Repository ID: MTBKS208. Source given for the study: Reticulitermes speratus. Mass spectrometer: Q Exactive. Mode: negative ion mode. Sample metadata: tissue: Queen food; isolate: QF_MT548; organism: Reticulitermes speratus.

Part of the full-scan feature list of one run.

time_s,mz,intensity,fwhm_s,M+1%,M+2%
2265,584.7500,1.5e5,19,12,43
2265,537.7957,1.1e5,17,-,-
2265,623.7528,1.1e5,17,-,-
2265,607.7785,1.0e5,15,-,-
2265,595.7579,1.0e5,17,26,-
2267,469.7841,4.9e5,21,12,2
2267,557.8373,3.1e5,23,15,-
2267,465.7897,2.3e5,25,-,-
2267,553.7462,1.3e5,19,-,-
2267,533.7781,1.0e5,17,-,-
2267,568.7757,9.9e4,19,-,-
2293,500.7878,2.7e5,13,-,-
2293,511.7954,1.4e5,21,-,-
2302,469.7842,1.2e5,22,-,-
2321,500.7878,5.6e5,10,-,-
2321,498.7879,3.6e5,10,-,-
2321,469.7840,2.1e5,14,-,-
2321,502.7827,2.0e5,10,-,-
2321,496.7928,1.2e5,10,-,-
2321,352.8556,1.2e5,6,-,-
2339,500.7878,2.8e5,11,13,31
2339,469.7841,1.8e5,5,-,-
2339,511.7953,1.2e5,5,26,-
2339,557.8374,1.1e5,5,-,-
2339,352.8557,1.0e5,7,-,-
2352,500.7878,1.2e5,11,-,-
2373,500.7877,4.3e5,11,-,-
2373,352.8557,1.1e5,7,-,-
2385,500.7876,1.6e6,9,12,37
2385,511.7952,6.1e5,9,18,8
2385,539.7906,5.4e5,7,19,6
2385,469.7840,5.3e5,11,-,-
2385,557.8370,3.6e5,11,17,-
2385,553.8427,3.2e5,7,24,29
2385,231.9324,3.1e5,11,-,-
2385,352.8554,2.0e5,9,-,-
2385,496.7930,2.0e5,9,35,-
2385,465.7896,1.9e5,11,22,56
2385,584.7497,1.7e5,7,19,45
2385,553.7460,1.6e5,13,-,-
2385,507.8006,1.4e5,7,32,86
2385,529.8057,1.3e5,7,-,-
2385,568.7757,1.2e5,7,15,43
2385,537.7955,1.0e5,7,-,-
2385,623.7531,1.0e5,7,-,-
2385,383.8828,1.0e5,23,15,-
2385,595.7579,9.9e4,7,23,-
2398,500.7876,1.4e6,8,13,37
2398,511.7952,6.6e5,10,-,-
2398,498.7885,5.4e5,8,16,-
2398,539.7907,5.3e5,10,24,-
2398,469.7839,4.6e5,8,11,-
2398,553.8428,3.2e5,10,27,28
2398,557.8372,3.0e5,8,15,-
2398,496.7930,2.8e5,8,36,-
2398,465.7896,2.1e5,10,-,-
2398,507.8006,1.7e5,10,-,-
2398,535.7960,1.4e5,10,35,87
2398,509.8002,1.1e5,10,-,-
2413,500.7877,1.8e5,6,12,39
2432,500.7875,1.4e6,6,13,33
2432,469.7839,6.9e5,6,13,-
2432,511.7953,4.6e5,8,-,-
2432,557.8371,4.5e5,12,-,-
2432,498.7887,4.2e5,8,-,-
2432,539.7908,3.8e5,8,-,-
2432,352.8555,2.5e5,8,-,-
2432,553.8429,2.3e5,8,-,-
2432,553.7461,2.0e5,12,-,-
2432,496.7929,1.8e5,8,-,-
2432,465.7896,1.8e5,8,-,-
2432,584.7502,1.6e5,8,-,-
2432,529.8054,1.4e5,12,-,-
2432,568.7758,1.2e5,6,-,-
2432,537.7721,1.1e5,12,-,-
2432,463.7712,1.1e5,12,-,-
2456,500.7876,6.7e5,10,11,37
2456,511.7954,3.1e5,10,21,8
2456,498.7884,2.6e5,10,15,-
2456,539.7907,2.3e5,10,20,-
2456,469.7840,2.0e5,11,-,-
2456,496.7930,1.4e5,10,38,-
2456,553.8429,1.3e5,10,28,-
2456,557.8371,1.3e5,15,-,-
2456,352.8555,1.0e5,11,-,-
2468,248.9615,1.3e5,722,-,-
2475,500.7876,1.2e6,11,15,32
2475,511.7952,5.1e5,9,24,-
2475,469.7840,4.9e5,9,11,-
2475,557.8371,4.3e5,9,16,-
2475,539.7907,4.0e5,9,27,-
2475,553.8428,2.7e5,9,29,34
2475,352.8555,1.8e5,11,10,-
2475,465.7897,1.4e5,9,-,-
2475,553.7459,1.3e5,9,-,-
2475,507.8007,1.1e5,9,-,-
2475,529.8058,1.1e5,9,-,-
2475,467.7886,1.1e5,9,-,-
2475,584.7497,1.0e5,9,21,42
2475,509.8005,9.8e4,9,22,-
2475,656.7190,9.8e4,7,-,-
2477,498.7878,7.7e5,7,14,-
2477,496.7927,2.7e5,11,32,-
2498,500.7877,6.2e5,8,13,37
2498,511.7952,2.8e5,8,19,-
2498,539.7907,2.1e5,8,-,-
2498,469.7840,1.7e5,8,16,-
2498,557.8372,1.4e5,8,21,-
2498,498.7895,1.3e5,8,-,-
2498,553.8428,1.3e5,8,-,-
2511,352.8555,3.2e5,8,-,-
2511,512.7972,1.7e5,10,-,-
2550,500.7877,1.0e5,8,-,-
2557,500.8479,1.4e5,412,-,-
2559,280.9097,2.6e5,863,-,-
2559,332.9238,1.3e5,717,-,-
2559,416.8859,1.3e5,588,-,-
2559,448.8339,1.1e5,467,-,-
2561,348.8977,2.2e5,622,-,-
2561,432.8597,1.6e5,467,-,-
2561,516.8216,1.3e5,417,-,-
2585,500.7877,2.1e5,13,-,-
2594,264.9357,2.5e5,771,-,-
2617,364.8717,1.9e5,657,-,-
2630,500.7879,1.3e5,13,-,-
2630,469.7840,1.1e5,12,-,-
2630,557.8371,1.0e5,12,-,-
2647,296.8838,1.3e5,890,-,-
2658,500.7876,5.6e5,6,14,35
2658,469.7840,2.3e5,8,-,-
2658,557.8372,2.0e5,6,-,-
2661,498.7878,3.2e5,8,-,-
2661,511.7954,2.3e5,10,24,-
2661,539.7907,2.1e5,10,-,-
2661,553.8430,1.2e5,12,-,-
2679,500.7874,7.8e5,8,13,36
2679,498.7878,3.4e5,8,-,-
2679,469.7838,3.2e5,8,11,-
2679,557.8370,2.8e5,8,22,-
2679,511.7951,2.6e5,8,20,-
2679,539.7906,2.3e5,8,28,-
2679,496.7927,1.4e5,10,-,-
2679,553.8426,1.4e5,8,-,-
2679,352.8554,9.9e4,8,-,-
2701,500.7875,9.7e5,7,13,36
2701,539.7905,4.8e5,8,25,-
2701,511.7951,4.0e5,8,26,8
2701,469.7838,3.1e5,8,14,-
2701,557.8370,3.0e5,8,17,-
2701,553.8426,2.9e5,8,22,26
2701,498.7887,2.6e5,7,15,-
2701,496.7930,1.6e5,8,-,-
2701,352.8553,1.4e5,8,-,-
2701,465.7895,1.3e5,8,18,47
2701,584.7496,1.3e5,8,-,-
2701,623.7529,1.2e5,8,-,-
2701,507.8006,1.1e5,12,-,-
2701,553.7460,1.1e5,8,-,-
2701,535.7957,1.0e5,8,30,88
2738,500.7877,2.3e5,6,-,-
2738,469.7839,1.0e5,6,-,-
2738,557.8371,1.0e5,10,-,-
2756,500.7876,3.1e5,18,-,-
2756,469.7840,1.7e5,10,-,-
2756,557.8373,1.4e5,8,22,-
2756,502.7827,1.1e5,16,-,-
2763,511.7953,1.2e5,10,26,-
2816,500.7877,2.4e5,10,-,-
2816,557.8373,1.3e5,10,-,-
2816,469.7840,1.2e5,10,-,-
2837,500.7877,2.8e5,7,12,33
2837,511.7953,1.4e5,7,16,9
2837,539.7907,1.2e5,7,19,-
2837,557.8371,1.2e5,7,15,-
2837,498.7881,1.1e5,7,17,-
2837,469.7841,1.1e5,7,13,-
2848,500.7877,2.4e5,19,-,-
2848,539.7906,1.0e5,7,28,-
2848,511.7952,9.7e4,17,-,-
2877,500.7875,1.9e5,9,-,-
2890,500.7876,2.1e5,9,15,41
2890,557.8371,1.2e5,9,20,-
2890,469.7840,1.2e5,9,-,-
2890,511.7952,1.0e5,9,-,-
2890,539.7906,9.9e4,9,-,-
3005,500.7877,1.6e5,7,17,-
3005,557.8372,1.4e5,7,15,6
3005,469.7840,1.2e5,7,-,-
3030,500.7876,2.0e5,8,17,37
3030,557.8371,1.5e5,8,19,-
3030,469.7839,1.4e5,8,13,-
3030,539.7906,9.9e4,8,22,7
3139,500.7875,1.4e5,13,16,35
3186,557.8371,2.2e5,21,21,5
3186,500.7876,2.1e5,21,14,40
3186,469.7839,1.6e5,23,14,-
3186,352.8555,1.1e5,21,6,-
3270,380.9989,1.2e5,3415,-,-
3278,352.8555,1.1e5,48,8,-
3280,557.8370,2.5e5,48,15,5
3280,500.7876,2.1e5,53,-,-
3280,469.7839,1.9e5,48,12,4
3453,500.7876,2.1e5,30,-,-
3453,498.7877,1.1e5,57,16,-
3458,249.9790,7.9e5,147,7,-
3458,235.9268,4.8e5,174,4,-
3458,231.9323,2.9e5,363,-,-
3458,557.8370,2.8e5,28,21,-
3458,469.7839,2.2e5,30,11,-
3458,370.0045,1.6e5,63,14,4
3458,352.8555,1.5e5,25,8,-
3520,557.8370,4.0e5,14,17,6
3520,500.7876,2.7e5,14,14,38
3520,469.7839,2.7e5,16,15,-
3520,553.7460,1.2e5,14,16,9
3520,511.7953,1.1e5,8,23,10
3520,553.8429,1.0e5,14,25,73
